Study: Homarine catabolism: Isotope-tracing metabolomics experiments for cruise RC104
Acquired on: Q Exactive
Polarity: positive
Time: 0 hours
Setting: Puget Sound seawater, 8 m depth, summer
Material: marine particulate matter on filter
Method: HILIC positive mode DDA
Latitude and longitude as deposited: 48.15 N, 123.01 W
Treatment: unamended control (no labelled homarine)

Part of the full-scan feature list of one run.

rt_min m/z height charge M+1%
8.14 231.134 3.4e4 - -
8.14 153.050 1.0e4 - -
8.14 222.024 9.1e3 - -
8.14 229.191 8.1e3 - -
8.16 274.057 2.6e4 - -
8.16 95.049 1.2e4 - -
8.16 213.094 1.2e4 - -
8.16 179.997 9.6e3 - -
8.16 212.074 9.2e3 - -
8.16 307.043 7.4e3 - -
8.16 245.968 6.9e3 - -
8.18 314.145 2.1e4 - -
8.18 257.149 1.9e4 - -
8.18 258.145 1.3e4 - -
8.18 96.958 9.7e3 - -
8.18 193.133 9.1e3 - -
8.18 292.908 8.1e3 - -
8.21 161.096 2.2e4 - -
8.21 195.974 1.5e4 - -
8.23 84.058 3.1e4 - -
8.23 89.071 1.2e4 - -
8.23 60.058 1.2e4 - -
8.23 230.096 9.1e3 - -
8.25 161.999 1.6e4 - -
8.25 137.980 1.3e4 - -
8.25 106.972 8.8e3 - -
8.25 136.946 8.0e3 - -
8.28 205.097 3.1e4 - -
8.28 207.059 2.3e4 - -
8.28 244.934 1.0e4 - -
8.28 165.030 7.8e3 - -
8.28 223.021 7.5e3 - -
8.28 237.001 7.1e3 - -
8.28 278.211 6.5e3 - -
8.30 209.052 2.1e4 - -
8.30 141.113 1.5e4 - -
8.30 168.025 1.3e4 - -
8.30 158.986 1.3e4 - -
8.30 237.196 1.2e4 - -
8.30 244.263 1.2e4 - -
8.30 315.300 1.1e4 - -
8.30 155.081 9.7e3 - -
8.30 151.012 7.3e3 - -
8.30 245.149 7.0e3 - -
8.33 188.070 1.9e4 - -
8.33 185.077 1.8e4 - -
8.33 226.103 1.2e4 - -
8.33 110.060 8.9e3 - -
8.33 340.028 8.7e3 - -
8.33 212.139 8.6e3 - -
8.33 371.326 8.0e3 - -
8.33 239.985 7.3e3 - -
8.33 190.050 6.7e3 - -
8.33 303.958 6.6e3 - -
8.35 221.023 2.1e4 - -
8.35 159.092 1.5e4 - -
8.35 172.133 1.2e4 - -
8.35 314.997 1.1e4 - -
8.35 314.000 1.0e4 - -
8.35 83.015 9.3e3 - -
8.35 216.096 9.1e3 - -
8.35 191.102 8.9e3 - -
8.35 103.956 7.2e3 - -
8.37 219.989 1.4e4 - -
8.37 133.076 1.4e4 - -
8.37 267.976 1.3e4 - -
8.37 196.108 1.2e4 - -
8.37 187.108 7.5e3 - -
8.37 101.079 7.1e3 - -
8.40 223.986 1.2e4 - -
8.40 231.983 9.9e3 - -
8.40 109.076 7.8e3 - -
8.40 332.185 7.2e3 - -
8.40 224.070 6.9e3 - -
8.42 199.041 2.3e4 - -
8.42 138.475 1.5e4 - -
8.42 373.233 1.3e4 - -
8.42 204.086 1.0e4 - -
8.42 275.175 8.0e3 - -
8.44 208.100 1.8e4 - -
8.44 225.020 1.6e4 - -
8.44 123.049 1.3e4 - -
8.44 584.437 1.2e4 - -
8.44 536.165 1.2e4 - -
8.44 148.039 1.2e4 - -
8.44 131.081 6.8e3 - -
8.47 149.971 1.8e4 - -
8.47 213.094 1.2e4 - -
8.47 174.124 1.2e4 - -
8.47 84.045 7.3e3 - -
8.47 355.368 7.3e3 - -
8.47 142.086 7.1e3 - -
8.49 84.058 3.5e4 - -
8.49 124.897 3.3e4 - -
8.49 138.065 2.9e4 - -
8.49 226.946 2.3e4 - -
8.49 137.636 1.6e4 - -
8.49 143.154 1.4e4 - -
8.49 138.140 1.1e4 - -
8.49 185.920 1.0e4 - -
